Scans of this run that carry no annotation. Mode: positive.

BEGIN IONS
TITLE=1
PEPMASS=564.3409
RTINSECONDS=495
133.066 4
147.093 4
163.155 4
181.122 4
187.110 4
203.140 9
204.145 4
217.156 16
217.893 4
218.155 4
219.103 5
219.173 100
220.178 27
221.179 4
236.179 4
242.114 4
242.913 4
259.949 5
260.165 48
261.166 5
277.071 4
304.176 5
344.827 4
346.175 30
347.177 8
375.098 4
409.170 4
479.664 4
END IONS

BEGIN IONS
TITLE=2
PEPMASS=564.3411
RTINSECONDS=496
62.046 8
125.135 10
136.909 11
170.162 11
175.106 8
177.013 9
183.008 9
184.066 8
191.060 8
203.149 11
217.157 30
219.173 100
220.177 33
221.184 8
221.829 10
223.146 9
260.165 26
268.923 8
293.197 8
306.152 9
319.880 8
346.172 24
372.761 9
436.291 8
443.717 10
459.127 8
469.139 9
564.345 12
END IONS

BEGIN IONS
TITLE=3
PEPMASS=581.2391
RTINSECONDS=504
147.116 21
160.099 13
163.014 12
173.123 11
179.105 33
180.107 12
186.138 12
219.174 12
221.001 12
227.031 12
239.045 37
240.051 13
293.197 11
302.027 13
337.019 19
351.282 13
393.083 63
413.052 33
434.657 12
469.119 43
470.115 21
525.181 100
526.181 43
526.473 13
534.007 12
578.531 14
579.345 17
581.241 34
END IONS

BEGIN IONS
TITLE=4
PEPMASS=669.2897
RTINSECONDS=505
123.080 6
147.122 6
159.118 6
169.075 8
203.020 5
239.130 5
247.170 6
279.073 7
280.153 6
331.361 6
337.125 6
352.258 6
353.027 6
364.730 6
369.296 6
377.061 6
433.116 8
480.078 5
498.291 6
509.164 8
516.247 5
540.002 7
565.207 13
621.268 6
622.026 100
622.268 8
623.029 18
667.392 6
END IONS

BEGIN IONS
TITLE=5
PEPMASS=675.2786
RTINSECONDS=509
117.062 8
124.085 7
184.071 8
215.014 7
217.050 9
242.096 8
243.121 9
289.079 8
336.180 8
343.188 8
350.719 7
351.237 9
355.234 8
384.083 9
385.830 8
387.038 9
392.173 9
400.953 9
410.188 15
444.211 9
449.881 8
466.993 8
471.191 8
488.929 8
532.501 8
577.714 8
655.302 13
675.281 100
END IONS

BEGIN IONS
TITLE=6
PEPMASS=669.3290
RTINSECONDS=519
150.078 7
153.095 7
177.087 7
177.124 7
181.025 12
181.053 8
209.955 7
241.055 8
314.118 9
331.130 25
339.776 7
347.077 9
365.125 7
369.178 15
377.089 10
378.092 11
393.115 7
415.977 7
433.154 33
434.156 8
468.532 8
499.365 7
540.004 17
622.030 100
623.029 22
624.027 9
639.316 9
667.409 12
END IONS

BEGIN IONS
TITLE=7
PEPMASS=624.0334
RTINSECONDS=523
393.970 4
413.976 2
415.971 3
455.986 4
475.993 4
477.988 5
540.005 15
558.015 5
622.029 100
624.032 3
END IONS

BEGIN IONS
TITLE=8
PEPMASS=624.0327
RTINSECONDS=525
393.970 3
413.976 2
415.970 2
455.986 3
475.993 3
477.988 5
540.005 13
541.006 2
558.016 5
622.029 100
624.031 2
END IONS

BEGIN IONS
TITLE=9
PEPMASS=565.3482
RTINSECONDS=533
107.049 4
121.064 4
121.103 4
137.058 4
147.083 7
163.111 29
164.115 5
203.143 83
203.893 4
204.104 5
204.146 26
219.129 4
219.174 100
219.221 4
220.178 18
260.163 6
279.126 4
283.878 4
332.158 23
333.156 6
334.172 5
346.174 7
347.184 12
400.710 4
550.327 21
551.331 12
552.336 6
565.356 11
END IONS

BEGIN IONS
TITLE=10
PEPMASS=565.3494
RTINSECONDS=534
107.049 4
116.156 5
134.109 4
163.111 61
175.145 4
203.143 86
204.145 32
219.174 100
220.178 22
227.070 4
260.165 5
262.172 5
291.107 6
294.932 4
308.151 5
316.119 4
332.159 32
332.216 4
333.161 11
346.175 9
347.181 13
351.796 4
436.332 6
467.127 4
550.327 19
551.326 10
552.333 11
565.346 9
END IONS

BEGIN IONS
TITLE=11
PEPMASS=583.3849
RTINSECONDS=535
119.088 6
136.073 6
149.990 7
161.094 6
163.111 11
163.134 6
165.116 6
184.071 6
193.967 6
197.085 7
203.133 6
213.051 7
219.174 100
220.179 28
221.170 6
235.093 6
235.895 8
242.133 6
271.144 6
305.825 7
316.947 6
334.164 6
358.953 6
367.919 6
373.969 6
399.077 6
403.129 6
558.012 16
END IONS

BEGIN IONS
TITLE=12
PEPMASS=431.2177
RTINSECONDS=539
125.002 11
133.071 13
135.928 17
142.963 11
147.001 11
158.009 10
163.028 12
170.990 15
171.074 12
173.009 11
175.030 11
184.069 16
185.006 10
189.163 11
217.050 12
241.086 11
250.987 10
262.127 11
292.836 11
295.191 10
309.153 15
312.170 11
341.236 13
346.185 14
347.194 16
349.195 11
373.948 11
431.217 100
END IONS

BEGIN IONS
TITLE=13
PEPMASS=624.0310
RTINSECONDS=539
331.953 2
393.969 4
415.970 2
455.987 3
475.993 3
477.987 6
540.005 12
541.006 2
558.015 3
622.029 100
624.030 3
END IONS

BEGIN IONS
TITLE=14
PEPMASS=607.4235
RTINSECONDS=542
113.975 23
127.989 39
128.961 26
131.950 22
141.971 42
142.008 50
159.981 82
170.002 59
184.016 88
185.995 40
188.012 49
198.033 21
202.030 53
212.049 28
285.115 22
308.142 40
309.274 21
310.160 94
311.161 100
312.172 45
329.177 95
330.174 24
347.188 53
349.186 23
365.193 31
604.328 26
605.339 22
607.415 23
END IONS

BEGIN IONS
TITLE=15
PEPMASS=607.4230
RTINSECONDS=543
115.954 29
127.995 28
129.969 31
141.971 44
142.008 25
143.986 19
147.982 19
155.986 19
170.004 38
184.016 74
188.012 53
198.030 36
202.029 25
212.048 34
213.054 26
226.066 28
240.082 34
254.129 19
257.154 24
268.111 20
310.159 69
311.165 100
312.170 25
327.160 30
329.175 44
347.185 46
605.335 38
607.415 27
END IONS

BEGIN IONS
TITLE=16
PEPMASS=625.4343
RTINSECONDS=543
289.941 2
310.160 3
331.953 3
351.958 3
353.954 2
393.971 3
413.975 3
415.972 2
455.986 4
475.995 3
477.987 5
478.986 3
540.004 17
541.008 6
558.016 5
559.018 2
622.028 100
623.030 50
END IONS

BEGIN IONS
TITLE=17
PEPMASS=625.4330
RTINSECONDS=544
269.936 2
331.953 3
393.970 4
413.973 2
415.972 4
455.985 2
475.991 3
477.987 5
540.006 14
541.005 3
558.016 6
622.028 100
623.031 37
END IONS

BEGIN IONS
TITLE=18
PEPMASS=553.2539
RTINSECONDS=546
91.055 3
120.094 3
167.015 4
223.196 4
251.060 5
295.199 5
308.029 4
313.207 8
315.138 4
330.700 4
331.212 5
333.144 4
337.899 4
339.249 4
342.180 3
343.196 4
385.206 4
393.336 4
419.179 11
420.176 6
423.724 4
429.373 5
503.331 4
507.350 5
507.707 4
513.267 4
551.363 4
553.254 100
END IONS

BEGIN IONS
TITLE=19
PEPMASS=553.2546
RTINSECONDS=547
77.051 3
86.095 3
105.074 3
119.081 4
153.049 3
211.967 3
212.034 3
212.981 4
239.038 5
260.967 3
261.034 3
281.245 3
298.081 3
301.214 3
305.161 4
330.183 3
331.117 4
348.330 3
361.205 3
362.207 3
364.154 3
410.108 3
419.181 5
506.352 4
507.353 3
536.615 3
550.626 3
553.253 100
END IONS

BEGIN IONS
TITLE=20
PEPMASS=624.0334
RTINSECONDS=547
393.969 3
455.987 3
475.992 3
477.987 7
540.005 13
558.014 5
622.029 100
624.033 3
END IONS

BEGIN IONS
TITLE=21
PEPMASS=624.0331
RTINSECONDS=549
351.959 2
393.969 5
413.977 3
415.971 2
455.987 3
475.992 4
477.989 6
540.005 14
558.014 6
622.029 100
624.033 2
END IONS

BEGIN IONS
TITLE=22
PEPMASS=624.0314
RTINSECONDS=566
393.969 4
413.974 2
415.971 2
455.986 3
475.993 3
477.989 5
540.005 12
558.015 4
622.029 100
624.032 3
END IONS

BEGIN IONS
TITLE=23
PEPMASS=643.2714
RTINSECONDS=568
148.049 4
167.202 4
173.006 4
184.072 4
185.886 4
197.993 4
198.108 4
225.082 4
273.008 4
309.116 5
310.894 4
313.296 5
323.700 4
337.155 4
346.896 4
368.362 4
371.972 4
373.322 5
378.084 4
412.841 4
465.486 4
483.139 4
497.155 4
558.214 4
577.047 4
622.304 4
623.303 8
643.269 100
END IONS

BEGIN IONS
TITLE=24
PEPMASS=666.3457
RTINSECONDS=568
137.054 6
137.103 7
193.098 6
196.068 6
197.130 6
215.971 6
217.146 6
257.187 7
292.998 6
311.149 11
325.165 6
369.174 7
371.960 6
412.195 7
417.966 6
506.340 7
539.990 12
557.988 6
565.238 9
566.235 8
605.250 6
621.290 100
621.436 8
622.006 78
622.294 60
622.412 8
623.013 16
623.289 12
END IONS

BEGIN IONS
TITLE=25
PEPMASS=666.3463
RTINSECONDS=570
174.988 4
178.115 3
253.126 3
292.688 3
327.121 3
343.195 3
360.307 4
369.171 3
391.123 3
395.898 3
433.138 9
436.158 3
458.288 3
478.005 3
524.348 4
555.601 4
565.232 6
583.118 3
598.379 3
621.289 100
621.653 4
622.011 31
622.149 4
622.292 57
623.007 7
623.101 3
623.297 8
624.306 3
END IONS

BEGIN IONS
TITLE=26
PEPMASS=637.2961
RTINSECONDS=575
97.099 5
147.113 10
175.019 5
221.024 5
227.043 6
239.039 10
257.086 5
260.994 5
282.122 6
295.103 5
329.178 5
337.019 36
339.022 5
351.165 8
355.034 5
361.887 5
362.194 5
385.914 5
393.079 38
394.085 16
469.101 9
470.011 5
525.170 44
526.176 10
581.232 100
582.239 20
583.249 10
637.294 34
END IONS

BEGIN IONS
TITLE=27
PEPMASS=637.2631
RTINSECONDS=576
141.059 2
147.107 11
161.120 2
181.012 2
189.152 3
227.034 3
239.029 6
283.093 2
295.093 4
337.002 35
338.004 5
393.061 40
394.063 10
469.088 8
470.086 5
525.145 47
526.150 11
581.204 100
582.207 31
583.210 10
584.223 2
637.261 45
END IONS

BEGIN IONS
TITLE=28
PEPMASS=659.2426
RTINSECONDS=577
163.063 1
163.800 2
178.160 1
204.071 2
212.038 1
233.180 1
308.139 1
324.011 2
331.272 2
391.137 2
393.063 1
402.657 2
403.124 1
427.088 1
431.911 1
489.171 1
525.141 2
527.151 2
542.033 2
551.878 1
579.657 1
581.206 2
582.203 3
583.213 5
637.258 2
639.278 1
647.144 2
659.243 100
END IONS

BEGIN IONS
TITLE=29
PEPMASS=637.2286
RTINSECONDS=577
147.099 7
239.018 6
295.073 3
336.983 36
337.985 4
393.039 38
394.043 6
469.060 8
525.116 39
526.120 10
581.173 100
582.176 28
583.177 7
637.228 31
END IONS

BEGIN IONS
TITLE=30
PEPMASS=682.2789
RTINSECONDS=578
239.020 7
260.958 5
295.068 5
336.984 18
337.986 14
339.937 4
393.038 24
394.040 11
395.047 6
469.061 8
470.060 6
471.067 4
495.131 5
525.117 20
526.119 16
527.120 7
565.146 4
581.170 62
582.176 100
583.177 39
584.186 4
637.227 53
638.231 75
639.232 28
639.325 4
640.236 14
658.305 4
659.196 6
END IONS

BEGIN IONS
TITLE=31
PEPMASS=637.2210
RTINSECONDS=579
147.097 9
239.014 6
295.069 3
336.978 39
337.981 4
393.033 42
394.035 7
469.053 8
525.108 36
526.111 9
581.164 100
582.166 27
583.168 5
637.218 29
END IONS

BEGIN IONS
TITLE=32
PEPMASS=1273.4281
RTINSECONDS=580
393.030 2
525.107 4
581.163 47
582.166 15
583.171 2
637.218 100
638.221 35
639.222 9
END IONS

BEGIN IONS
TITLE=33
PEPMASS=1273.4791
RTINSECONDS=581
336.990 3
393.049 2
509.255 2
525.133 4
526.136 7
581.187 40
582.190 14
583.191 3
585.060 3
607.071 2
634.976 2
636.559 2
637.245 100
638.246 33
639.249 8
659.224 5
END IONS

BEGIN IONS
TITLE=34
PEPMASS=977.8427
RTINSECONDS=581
97.088 2
189.148 2
341.263 2
345.174 3
433.043 2
464.205 2
525.113 3
526.137 2
536.307 2
577.044 2
581.189 9
582.192 7
604.475 2
607.122 3
626.455 2
637.242 15
638.246 8
639.244 3
659.224 100
660.226 37
661.233 10
661.297 2
662.233 4
677.232 4
678.236 3
679.239 2
700.252 2
867.889 2
END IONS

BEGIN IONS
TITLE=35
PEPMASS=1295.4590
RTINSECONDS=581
104.098 4
185.059 3
211.112 3
301.218 3
303.967 4
353.910 3
456.992 3
537.163 4
576.948 5
581.184 5
626.445 3
637.241 17
638.240 11
658.275 4
659.222 100
659.340 5
659.725 4
660.223 38
660.346 4
661.238 10
662.356 3
700.373 4
727.200 3
808.508 5
841.503 3
910.316 3
930.529 4
1295.442 3
END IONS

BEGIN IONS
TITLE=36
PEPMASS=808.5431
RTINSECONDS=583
83.983 5
146.975 47
163.138 4
175.146 3
184.065 100
184.105 5
185.070 4
212.040 4
263.223 4
282.966 4
315.075 4
367.229 4
443.255 4
501.248 4
502.309 4
506.332 4
556.771 4
578.603 4
603.504 7
604.516 9
624.484 4
625.486 25
626.490 10
627.501 5
749.469 16
750.478 12
751.477 9
808.542 31
END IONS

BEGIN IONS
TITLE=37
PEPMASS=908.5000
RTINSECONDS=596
104.112 11
133.103 9
151.145 11
169.013 10
184.073 11
218.256 10
220.175 10
254.004 12
266.983 10
283.016 67
295.035 10
303.982 11
305.978 100
306.979 28
307.986 10
324.197 12
341.300 22
356.131 10
476.179 10
506.355 10
574.137 12
603.538 17
622.039 12
624.252 10
628.533 15
806.559 10
808.590 10
908.505 33
END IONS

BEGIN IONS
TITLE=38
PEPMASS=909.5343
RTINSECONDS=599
141.071 9
164.883 8
203.060 7
235.059 7
251.126 7
283.017 47
289.988 8
303.982 14
304.977 8
305.979 100
306.980 30
307.987 7
308.089 7
308.989 8
320.140 8
337.162 7
403.245 9
416.140 7
434.127 8
506.356 13
524.569 7
537.426 8
575.537 8
605.558 7
613.743 7
627.540 7
643.625 7
909.521 28
END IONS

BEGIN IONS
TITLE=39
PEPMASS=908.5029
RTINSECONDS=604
104.109 11
133.100 10
191.142 10
204.055 11
237.050 12
257.954 11
283.018 68
285.065 12
289.988 12
290.982 11
303.988 18
305.980 100
306.986 22
307.981 15
308.996 10
337.280 12
341.304 16
342.313 13
448.200 11
517.255 12
535.211 13
543.961 12
625.275 11
627.533 19
628.532 10
649.184 11
808.564 17
908.511 38
END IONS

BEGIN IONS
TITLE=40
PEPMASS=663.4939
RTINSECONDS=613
123.119 15
127.991 16
146.002 13
154.987 13
170.005 15
189.012 13
193.098 12
197.023 14
203.028 14
212.049 13
219.075 16
227.187 15
229.072 13
233.130 14
239.083 14
240.084 23
282.136 22
307.112 12
314.164 14
338.190 27
358.302 14
382.255 13
391.277 14
396.089 13
508.021 12
540.033 13
620.400 12
622.033 100
END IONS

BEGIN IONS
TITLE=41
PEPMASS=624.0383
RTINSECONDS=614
331.958 2
393.974 4
413.979 3
415.975 3
455.991 3
475.998 4
477.993 6
540.010 12
541.009 2
558.021 4
622.035 100
624.038 3
END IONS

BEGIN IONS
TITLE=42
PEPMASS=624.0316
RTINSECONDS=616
331.953 2
393.970 4
413.975 3
415.971 3
455.986 4
475.993 3
477.988 5
540.005 15
558.015 5
622.028 100
624.033 2
END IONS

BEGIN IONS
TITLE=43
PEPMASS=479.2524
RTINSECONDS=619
119.084 6
122.099 5
123.112 5
133.059 6
155.094 5
163.152 7
179.137 5
184.060 5
191.166 5
201.034 5
206.135 6
219.004 5
240.094 5
302.943 5
335.273 5
337.234 6
343.218 5
357.190 10
358.193 8
366.170 6
369.766 6
374.217 5
375.195 6
376.253 5
377.967 5
379.209 6
403.204 5
479.251 100
END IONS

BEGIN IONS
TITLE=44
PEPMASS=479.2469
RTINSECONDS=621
117.954 8
123.084 7
128.981 7
151.135 7
169.079 9
201.872 8
221.028 8
251.104 7
251.124 9
260.161 9
271.850 7
273.107 8
296.130 7
302.820 10
338.174 7
339.190 7
356.262 7
357.184 14
358.160 8
373.196 7
375.183 8
376.204 8
393.221 7
415.766 7
426.523 9
439.271 10
451.251 8
479.249 100
END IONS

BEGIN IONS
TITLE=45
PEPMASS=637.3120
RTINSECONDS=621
123.102 20
144.084 15
165.024 59
172.988 13
173.031 17
189.156 15
197.066 17
229.091 27
241.050 25
242.055 15
244.060 14
249.170 14
297.111 30
300.976 17
336.174 14
351.167 14
353.169 100
354.175 19
364.910 14
447.144 17
449.159 14
480.560 19
489.369 15
525.210 17
581.255 54
581.313 17
621.291 20
637.315 66
END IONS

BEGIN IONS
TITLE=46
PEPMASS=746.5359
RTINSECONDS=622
109.092 11
111.113 6
124.994 5
163.139 10
183.036 6
184.066 70
185.068 8
217.150 6
247.230 9
249.142 6
265.240 10
267.260 13
308.278 10
309.293 14
310.298 6
311.309 6
339.280 15
373.184 5
424.075 6
459.339 7
463.237 6
508.399 8
603.587 7
605.525 100
606.524 60
606.677 7
607.528 23
653.165 6
END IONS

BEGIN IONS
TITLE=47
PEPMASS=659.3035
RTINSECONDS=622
133.058 4
144.069 5
151.145 5
161.088 4
179.109 4
184.067 8
191.123 4
211.126 5
218.129 5
259.152 4
269.966 4
275.187 4
311.063 6
315.906 5
341.194 6
342.694 5
365.184 4
408.826 5
425.703 5
453.714 5
455.791 5
459.345 4
490.029 4
501.144 5
522.890 4
541.566 4
569.482 6
659.305 100
END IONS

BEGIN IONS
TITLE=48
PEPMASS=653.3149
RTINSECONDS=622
147.107 5
161.031 5
172.991 3
184.022 3
185.126 4
187.009 3
229.095 4
241.051 5
255.066 5
276.878 4
281.121 4
297.117 4
311.130 4
323.165 3
329.178 3
353.174 9
354.183 4
367.191 11
368.202 5
375.277 3
447.160 7
581.254 9
597.257 14
598.256 5
637.327 12
638.327 5
639.388 3
653.317 100
END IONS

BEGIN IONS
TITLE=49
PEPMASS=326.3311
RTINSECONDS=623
103.077 12
116.111 14
125.020 15
149.019 16
151.986 16
158.147 25
184.199 16
184.980 16
186.179 15
187.875 15
189.853 12
192.870 14
196.066 14
218.864 14
220.865 14
222.854 14
233.896 13
235.887 12
251.056 12
256.254 94
257.257 21
264.229 12
268.270 15
282.285 14
283.807 13
284.299 12
285.268 15
326.330 100
END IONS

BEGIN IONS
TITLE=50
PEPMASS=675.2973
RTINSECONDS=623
123.958 3
124.093 3
127.985 3
169.997 7
177.090 3
184.063 3
189.123 3
190.124 3
191.907 3
205.028 3
254.099 3
297.113 3
308.162 3
310.148 5
311.129 3
338.170 4
339.185 7
367.194 6
368.185 3
487.392 3
504.344 3
505.188 3
520.071 3
572.355 3
574.383 3
619.246 7
643.272 5
675.299 100
END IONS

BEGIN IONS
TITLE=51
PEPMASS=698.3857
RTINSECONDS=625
138.057 4
149.128 5
161.038 5
163.113 4
184.076 5
212.956 4
219.169 5
227.062 4
243.907 5
311.202 4
367.196 10
425.215 4
439.294 4
447.153 5
447.292 4
523.849 4
527.212 5
543.655 4
551.983 5
597.278 7
647.629 4
652.799 5
653.150 4
653.330 100
653.431 8
654.331 47
655.339 13
655.422 4
END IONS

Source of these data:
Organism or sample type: Homo sapiens
Instrument: maXis
Preparation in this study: 2013 protocol into aqueous and organic fractions; UPLC-QTOF MS on a maXis instrument.
Study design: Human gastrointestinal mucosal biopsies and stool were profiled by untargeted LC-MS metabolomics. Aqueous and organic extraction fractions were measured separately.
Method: organic extract, maXis
Material: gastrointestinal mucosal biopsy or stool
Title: Human dataset
Tags: Human, Gastrointestinal tract
